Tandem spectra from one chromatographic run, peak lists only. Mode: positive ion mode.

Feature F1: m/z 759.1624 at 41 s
606.530 6
603.141 29
503.867 5
500.084 5
485.105 8
484.106 19
483.102 100
482.148 5
464.736 5
443.114 5
437.053 16
436.044 8
435.061 27
419.041 8
418.054 7
417.050 41
393.067 10
367.135 5
366.145 6
365.100 6
357.213 5
344.085 5
321.046 29
310.013 5
297.052 6
291.047 6
279.040 52
261.028 33

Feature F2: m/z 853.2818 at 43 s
748.153 7
673.105 6
622.034 6
619.188 7
608.534 8
567.952 6
560.631 6
529.174 8
513.174 7
512.171 33
512.122 8
511.162 100
508.156 9
500.568 7
404.496 8
397.081 6
391.089 7
373.013 8
367.150 7
366.134 24
365.108 39
362.092 7
325.109 7
205.090 11
204.085 41
186.075 6
139.062 6
138.053 9

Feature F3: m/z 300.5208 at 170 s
286.200 4
285.203 13
282.688 4
260.199 6
214.131 25
211.161 4
205.002 4
198.973 4
198.105 8
197.103 100
185.162 9
169.136 14
155.080 7
147.117 6
140.084 4
138.064 8
112.087 5

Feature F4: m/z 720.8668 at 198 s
694.295 21
693.801 32
693.385 25
693.053 24
692.385 23
649.376 19
591.273 25
588.342 21
588.013 47
576.595 29
576.259 30
575.924 30
477.223 24
431.294 20
382.255 39
340.190 23
272.135 28
211.144 35
199.071 21
183.149 100
175.119 18
102.057 20

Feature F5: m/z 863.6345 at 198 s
863.628 100
861.036 28
860.232 18
855.459 16
841.209 22
838.892 12
806.420 12
793.763 20
752.444 12
693.811 13
683.732 12
673.474 12
649.377 19
621.390 11
588.019 21
579.018 15
576.938 14
507.299 11
477.228 24
418.224 11
272.135 18
217.088 11
211.141 19
183.154 18
175.121 27
157.110 18
112.086 17
84.048 12

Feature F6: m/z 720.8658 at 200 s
715.734 26
694.296 24
693.804 30
692.722 25
692.384 22
591.267 24
588.676 21
588.346 24
588.013 35
576.589 19
576.266 29
575.928 37
570.592 18
477.226 27
382.254 39
340.190 21
338.148 21
286.103 21
272.137 19
227.110 23
217.082 22
211.145 26
184.150 24
183.150 100
129.102 19
112.089 37
102.054 21

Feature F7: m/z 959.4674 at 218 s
859.404 10
859.154 5
858.394 6
730.433 4
385.245 5
287.180 25
286.177 100
211.145 29
184.150 4
183.148 24

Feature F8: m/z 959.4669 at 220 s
934.485 5
858.412 8
830.896 5
826.133 7
821.871 5
807.677 5
805.667 10
805.371 5
805.141 8
767.538 7
760.368 6
746.828 5
729.336 7
726.730 5
720.961 6
697.388 5
643.612 5
454.169 6
287.184 18
286.176 100
212.149 9
211.142 39
190.122 5
183.148 20
171.075 5
157.062 5
143.118 9
102.050 6

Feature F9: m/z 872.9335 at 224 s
869.629 5
797.446 6
714.379 6
676.509 5
514.317 6
512.797 5
505.882 5
428.208 8
333.152 5
313.183 5
288.181 11
287.184 11
286.177 100
244.091 12
240.133 9
227.066 9
215.138 5
211.146 28
199.071 6
197.132 6
190.122 7
189.126 15
185.128 9
183.148 33
161.089 6
157.133 31
129.104 9
86.099 11

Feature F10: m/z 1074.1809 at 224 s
979.809 6
979.458 5
978.787 8
944.290 5
939.751 7
902.071 15
890.053 7
846.045 6
830.869 6
768.589 5
751.355 8
728.794 6
650.828 5
548.300 6
501.314 5
500.314 6
435.694 6
430.158 6
386.240 9
385.245 7
322.970 6
287.177 24
286.177 100
214.082 6
211.146 27
189.124 9
183.148 29
143.083 5

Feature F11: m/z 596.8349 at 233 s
591.835 14
583.369 12
582.363 22
507.225 27
493.283 14
492.788 16
488.224 14
461.239 11
460.229 20
357.259 12
341.145 20
339.205 16
314.685 11
285.204 21
268.130 16
267.151 11
245.130 23
244.166 53
226.153 11
226.120 100
217.134 47
198.122 13
181.097 12
171.112 15
169.135 13
157.097 21
129.102 19
120.080 29

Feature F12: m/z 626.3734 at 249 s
624.034 26
623.032 100
622.027 23
558.039 6
543.003 6
542.010 8
539.996 7
536.853 6
532.906 6
531.000 8
489.962 10
489.005 6
480.009 7
456.523 6
400.363 6
348.915 7
321.363 8
291.878 6
250.982 6
248.973 6
245.065 6
223.115 6
203.124 5
202.970 6
177.114 7
167.020 9
140.070 6
91.067 8

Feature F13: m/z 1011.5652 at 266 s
884.506 20
883.503 31
780.958 24
776.467 22
770.414 46
753.389 19
621.862 21
567.329 17
566.330 31
480.321 22
453.243 41
422.239 21
411.242 20
410.239 41
367.233 53
340.164 33
339.241 24
318.177 22
268.167 59
248.160 23
227.102 21
226.117 100
211.145 19
205.098 21
198.125 17
197.130 33
169.133 21
169.099 43

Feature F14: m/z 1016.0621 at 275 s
973.539 32
973.292 23
933.505 38
863.484 24
862.476 26
785.450 23
740.373 28
729.405 34
666.350 23
622.385 50
572.835 32
572.330 42
509.309 45
448.233 24
408.229 24
396.223 59
325.184 100
298.178 30
282.182 32
280.162 27
268.170 24
211.144 34
205.119 50
197.128 89
183.149 28
171.111 31
169.133 82
143.119 42

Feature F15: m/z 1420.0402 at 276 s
1420.039 50
1415.805 18
1415.554 24
1415.299 34
1415.049 69
1414.802 26
1414.540 16
1362.776 16
1362.255 14
1362.010 14
862.476 18
553.316 18
552.310 37
454.245 15
453.249 35
424.300 27
423.296 30
395.297 26
354.179 33
311.214 25
310.212 100
226.120 33
213.160 49
212.148 16
211.145 43
198.128 14
185.167 37
183.149 86

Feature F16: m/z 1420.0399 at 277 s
1420.051 46
1415.795 23
1415.547 31
1415.304 48
1415.056 69
1414.782 23
1362.511 20
1362.259 20
1361.986 34
862.469 25
666.353 17
552.317 50
454.247 20
453.247 55
423.299 45
415.251 29
395.304 28
354.179 63
311.217 22
310.214 100
226.121 50
214.164 19
213.161 51
211.143 95
197.126 20
185.165 26
184.154 24
183.149 74

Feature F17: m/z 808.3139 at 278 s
762.444 22
729.411 27
717.919 25
663.384 40
564.314 51
464.222 22
453.245 47
448.229 29
425.248 22
379.173 23
354.178 100
326.191 23
325.189 31
310.210 25
282.181 29
280.164 26
252.111 27
233.130 58
230.115 23
226.119 76
213.157 56
211.143 54
205.118 30
197.126 35
185.165 65
183.147 77
169.134 23
136.074 31

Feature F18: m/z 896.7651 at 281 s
816.881 22
816.631 25
692.031 30
683.376 23
578.306 26
567.332 22
566.326 33
453.245 40
410.239 46
367.234 28
340.166 44
318.143 44
268.168 29
245.127 33
233.126 23
227.106 27
226.153 22
226.118 100
217.133 37
211.144 65
199.107 28
198.125 29
197.131 21
183.149 72
169.097 33
136.075 28
129.102 30
115.088 32

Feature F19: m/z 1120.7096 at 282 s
1038.051 33
1037.547 19
677.394 26
578.297 32
566.332 32
473.237 43
465.206 21
453.243 38
437.219 26
436.251 25
422.243 20
410.241 33
367.234 51
344.198 22
340.161 48
339.240 25
318.146 33
282.177 26
268.164 45
245.129 27
233.128 37
226.117 100
217.134 19
211.144 67
198.125 37
183.150 60
169.097 28
136.075 23

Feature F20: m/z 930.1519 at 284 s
925.485 25
924.980 40
890.091 17
776.458 17
692.369 19
578.288 18
566.328 19
473.233 25
465.216 26
453.246 23
437.223 18
411.226 22
410.237 35
367.225 17
340.160 34
323.137 19
318.143 32
268.166 40
248.159 19
245.129 18
226.119 100
211.142 25
198.127 24
183.149 49
169.097 28
136.075 24
120.081 18
115.085 28

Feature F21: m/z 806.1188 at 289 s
677.403 26
584.309 20
578.296 25
474.242 24
473.243 35
453.247 27
410.240 48
344.197 29
340.169 40
324.227 31
318.146 25
282.179 27
268.165 27
261.126 20
245.130 40
244.167 52
240.131 27
227.103 37
226.118 100
217.136 27
211.143 47
209.097 25
198.124 48
183.148 43
169.132 22
136.075 74
129.101 25
120.081 40

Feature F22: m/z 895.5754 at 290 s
600.267 14
584.307 21
566.328 25
550.305 17
480.317 13
473.239 24
465.210 20
453.244 21
410.237 26
367.231 31
340.161 33
324.231 16
318.144 26
268.166 23
261.122 19
245.129 30
244.167 28
240.136 15
227.106 20
226.119 100
217.133 16
211.143 28
198.121 18
185.092 13
183.150 40
169.096 18
136.075 20
115.088 26

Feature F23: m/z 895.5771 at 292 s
584.302 26
578.328 24
566.328 27
473.233 23
465.210 25
453.248 26
437.214 20
410.236 32
408.262 19
367.233 19
340.187 39
340.168 29
323.171 18
318.148 31
268.164 30
267.107 20
245.128 37
244.169 33
233.128 27
227.103 43
226.120 100
217.134 33
211.144 61
197.129 18
183.150 30
169.097 35
136.076 32
115.085 18

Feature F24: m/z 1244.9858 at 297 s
1168.592 21
1167.610 42
1073.195 23
1072.857 19
942.490 22
890.558 20
682.367 19
621.858 24
584.303 45
578.296 24
566.329 44
480.322 22
465.217 29
453.251 36
437.216 27
410.239 25
367.233 32
340.166 28
318.142 26
268.165 24
261.120 21
244.167 39
233.128 24
226.118 100
211.144 42
169.096 19
129.102 21
115.086 19

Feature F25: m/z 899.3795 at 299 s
753.441 20
688.390 16
687.881 43
687.379 51
640.878 21
640.376 29
631.370 15
624.370 15
511.289 25
507.223 18
470.246 20
469.275 32
436.252 38
421.279 15
339.199 18
327.165 18
323.169 34
309.155 19
245.129 17
244.163 27
227.123 17
226.155 21
226.119 100
217.133 17
211.145 54
198.122 27
183.150 54
101.070 15

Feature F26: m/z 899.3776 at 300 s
753.440 12
697.371 11
688.381 12
687.882 25
687.380 30
640.378 20
624.369 18
598.305 15
533.309 10
511.285 19
507.220 15
469.275 26
436.254 25
421.280 10
339.200 11
327.163 21
323.171 25
309.156 12
244.164 24
227.123 12
226.152 11
226.118 100
217.133 11
211.144 41
198.123 22
183.148 48
129.102 10
110.072 10

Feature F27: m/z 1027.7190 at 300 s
946.532 18
697.368 20
688.382 20
687.880 45
687.379 85
640.877 14
640.372 14
624.376 19
598.304 21
511.284 28
507.224 13
475.785 14
470.242 17
469.277 24
440.244 14
436.253 48
408.259 19
356.190 14
342.183 16
327.167 20
323.174 16
309.162 14
244.165 31
226.118 100
211.143 49
198.125 22
183.149 48
110.071 14

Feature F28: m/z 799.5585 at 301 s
753.437 13
697.366 17
641.375 16
640.369 31
624.373 18
598.303 17
583.836 14
533.313 11
511.283 18
507.225 19
436.250 22
397.221 11
354.178 14
339.203 24
327.166 16
323.172 27
244.164 15
226.157 21
226.118 100
217.136 17
211.144 41
198.125 28
197.128 13
183.148 45
181.095 15
159.090 21
115.087 20
110.072 15

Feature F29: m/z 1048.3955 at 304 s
946.531 17
905.497 17
862.484 20
856.491 20
697.367 19
624.370 29
598.304 24
511.283 26
453.246 29
452.285 18
436.254 52
354.179 23
327.167 15
325.187 14
324.231 18
323.171 33
309.156 15
298.174 14
280.161 15
257.123 17
242.153 15
226.117 100
211.145 52
198.121 15
197.128 20
183.149 71
169.130 16
110.071 16

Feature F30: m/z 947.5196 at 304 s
729.399 10
697.362 10
578.296 11
507.226 12
453.243 16
452.286 11
436.253 26
410.247 10
408.215 10
354.177 19
340.173 15
339.202 16
327.163 16
323.168 13
282.183 10
245.127 18
233.129 15
227.104 17
226.156 19
226.119 100
217.134 17
211.143 38
198.125 20
197.129 13
183.148 38
136.076 22
120.079 10
115.086 11

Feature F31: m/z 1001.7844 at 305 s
946.518 11
640.400 12
624.371 23
599.300 13
533.308 13
507.221 16
487.287 15
453.235 14
436.252 15
410.237 11
408.226 17
367.232 13
328.171 14
327.168 14
323.170 17
309.155 11
257.122 12
245.132 19
242.152 11
233.128 15
226.119 100
211.143 29
198.122 24
197.128 18
183.150 44
169.136 12
136.076 23
129.105 15

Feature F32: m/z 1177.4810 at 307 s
1173.842 12
1143.646 12
1059.609 20
947.538 11
906.487 9
905.481 18
887.479 13
624.379 11
598.300 9
578.303 12
533.309 11
512.293 9
511.282 16
470.244 15
436.257 25
342.184 13
341.181 54
339.203 13
327.163 13
323.171 30
226.119 100
217.136 10
211.142 30
198.126 13
183.149 27
169.135 9
129.104 10
110.072 9

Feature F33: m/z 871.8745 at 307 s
624.364 16
598.306 11
578.301 13
480.322 12
465.212 12
453.247 16
436.252 28
388.165 12
367.235 10
354.180 16
340.196 10
327.167 14
323.173 17
309.161 10
245.128 12
227.117 12
227.100 13
226.157 13
226.118 100
212.145 13
211.145 47
198.123 16
197.129 16
183.148 44
136.074 16
129.102 10
120.080 10
115.086 22

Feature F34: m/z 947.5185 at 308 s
816.648 8
624.370 8
578.300 16
493.282 10
473.234 11
453.249 12
437.216 10
436.249 10
410.238 12
340.163 15
327.165 15
323.173 16
282.179 8
268.166 15
261.126 8
233.128 12
227.105 9
226.119 100
217.134 15
211.143 41
199.125 9
198.124 27
183.148 57
181.098 10
169.134 9
136.075 10
115.086 14
110.072 9

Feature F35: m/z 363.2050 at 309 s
255.114 10
238.102 8
237.101 100
219.091 28
201.078 9

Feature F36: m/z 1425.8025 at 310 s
1354.447 14
1190.422 19
1190.162 20
1059.621 19
893.483 19
863.480 17
862.481 15
697.372 15
640.879 18
640.366 19
625.373 14
624.368 51
598.297 25
511.290 32
487.241 15
470.249 26
437.256 21
436.254 89
388.163 20
342.178 14
327.173 14
323.172 31
309.156 35
257.125 21
226.120 100
211.144 47
198.124 17
183.150 29

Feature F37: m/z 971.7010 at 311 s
946.548 20
729.404 19
663.414 21
624.357 26
598.313 22
511.285 43
440.249 24
436.259 43
397.212 22
388.165 22
361.209 20
355.192 19
354.177 48
327.170 28
245.128 20
243.148 21
233.127 29
227.121 24
226.118 100
212.139 33
211.143 63
203.122 31
198.124 42
197.131 21
183.149 68
159.093 35
155.116 19
110.073 19

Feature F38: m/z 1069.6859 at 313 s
1059.619 18
946.536 15
753.434 16
697.367 17
640.380 26
624.367 19
599.301 12
598.305 19
511.285 33
507.227 15
470.243 18
440.255 16
436.254 33
354.178 16
342.185 13
327.167 19
323.172 44
309.159 17
286.143 12
257.125 14
226.156 15
226.118 100
211.145 35
198.124 13
197.127 11
183.149 35
110.072 21
101.071 16

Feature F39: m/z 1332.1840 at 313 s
1143.649 19
1060.582 19
697.370 20
625.359 18
624.368 32
598.304 25
511.285 24
507.226 29
470.244 18
440.248 21
436.257 62
408.260 20
400.225 18
399.223 66
382.218 19
381.215 69
371.230 45
356.195 23
327.171 30
323.174 31
309.153 23
286.140 94
268.129 100
227.121 18
226.119 100
211.143 32
183.149 28
169.135 19

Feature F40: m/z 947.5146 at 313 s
788.439 13
677.401 15
663.420 13
624.372 17
507.225 19
493.283 17
474.261 13
436.219 16
410.240 15
367.230 16
354.182 27
340.160 22
339.176 13
327.182 16
323.171 13
282.179 15
268.167 17
257.133 14
233.132 17
228.126 14
226.154 13
226.120 100
211.143 44
198.124 27
183.153 42
181.098 20
129.103 17
110.072 16

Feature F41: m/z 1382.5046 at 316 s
1365.729 49
1364.726 66
1363.731 100
1285.700 36
1284.693 44
1168.611 38
1167.606 36
776.463 32
736.362 50
682.872 30
682.373 35
584.806 30
584.302 35
578.295 52
566.329 50
473.241 25
465.212 34
460.217 36
453.246 29
437.220 28
410.241 88
367.234 41
268.167 48
244.164 25
226.118 47
211.144 34
183.147 27
169.096 32

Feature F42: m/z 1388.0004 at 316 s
1365.722 24
1364.738 79
1363.726 100
1285.707 23
1284.692 21
1168.600 21
1167.611 39
736.364 40
682.382 31
584.806 29
584.310 36
578.295 29
566.328 22
523.322 21
480.315 21
473.237 37
465.213 31
461.220 22
460.218 40
453.253 33
410.241 47
367.237 44
268.165 48
244.167 39
226.117 72
211.145 36
183.149 26
169.097 23

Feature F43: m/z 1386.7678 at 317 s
1365.723 48
1364.731 100
1363.729 92
1285.690 29
1284.693 38
1167.616 36
961.475 24
776.468 24
739.404 28
736.369 51
682.364 31
584.811 31
584.307 49
579.298 27
578.302 39
566.330 42
480.318 26
473.239 46
460.221 27
453.246 37
410.239 32
367.233 39
340.160 25
268.169 48
244.165 52
226.120 68
211.145 44
183.153 41

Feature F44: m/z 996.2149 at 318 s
980.550 13
697.368 13
624.365 16
606.364 9
598.296 18
511.286 10
507.226 17
484.254 13
453.240 13
448.229 11
437.252 11
436.255 21
422.245 9
399.222 21
381.214 19
379.175 10
371.231 14
354.176 18
327.167 10
325.187 9
323.168 20
309.153 10
286.142 30
268.130 30
245.131 12
226.119 100
211.146 39
183.149 37

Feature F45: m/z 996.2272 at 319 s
862.468 17
697.366 25
624.365 20
511.287 28
470.247 13
453.248 18
436.259 33
396.224 17
381.208 14
371.228 14
354.174 30
325.187 20
323.170 37
309.158 18
286.139 29
268.133 34
261.125 19
245.125 16
226.154 21
226.119 100
212.146 14
211.143 44
198.122 16
197.128 19
183.149 44
181.101 14
157.097 22
101.071 14

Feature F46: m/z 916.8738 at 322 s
862.485 22
754.450 21
641.336 18
640.385 26
631.888 18
624.369 18
606.361 17
598.297 19
596.389 17
511.290 20
507.222 23
444.240 22
436.257 26
354.176 35
325.184 17
324.172 18
323.171 28
245.130 28
242.148 20
227.178 19
227.133 23
226.154 30
226.118 100
211.143 47
205.118 20
197.127 25
183.151 59
169.133 19

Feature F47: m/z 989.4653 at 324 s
936.541 19
729.411 22
697.382 28
669.383 17
640.366 22
626.385 17
625.373 20
624.377 17
598.297 21
511.305 20
470.241 18
453.251 31
436.266 25
426.242 20
355.184 18
354.176 34
327.172 31
325.186 20
323.174 38
280.165 19
226.118 100
217.135 22
212.142 18
211.144 51
205.120 23
198.123 20
183.151 59
136.076 32

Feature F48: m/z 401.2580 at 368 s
283.141 13
266.133 11
265.132 100
249.157 12
248.126 6
247.121 61
229.111 19
211.103 8

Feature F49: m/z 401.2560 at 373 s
309.176 5
291.158 4
283.143 14
266.139 15
265.132 100
248.126 13
247.122 70
231.155 4
229.114 20
212.105 5
211.105 8
151.127 4
80.951 4

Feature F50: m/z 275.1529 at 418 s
275.153 100
259.150 1
258.148 3
257.142 28
240.134 5
239.132 12
197.027 1
193.085 1
169.141 1
165.012 1
147.002 1
85.978 1
84.958 2

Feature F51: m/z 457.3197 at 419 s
311.172 6
294.171 5
293.164 46
277.188 6
276.155 14
275.153 100
257.144 24
239.133 11

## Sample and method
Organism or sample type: Homo sapiens
MS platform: maXis
Run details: method: positive ESI, C18 RP-UPLC, maXis Impact, 10 uL injection; material: breast milk; extract: methanol-water (4:1); clinical group: healthy
Keywords: breast milk, GNPS, SEED CMI
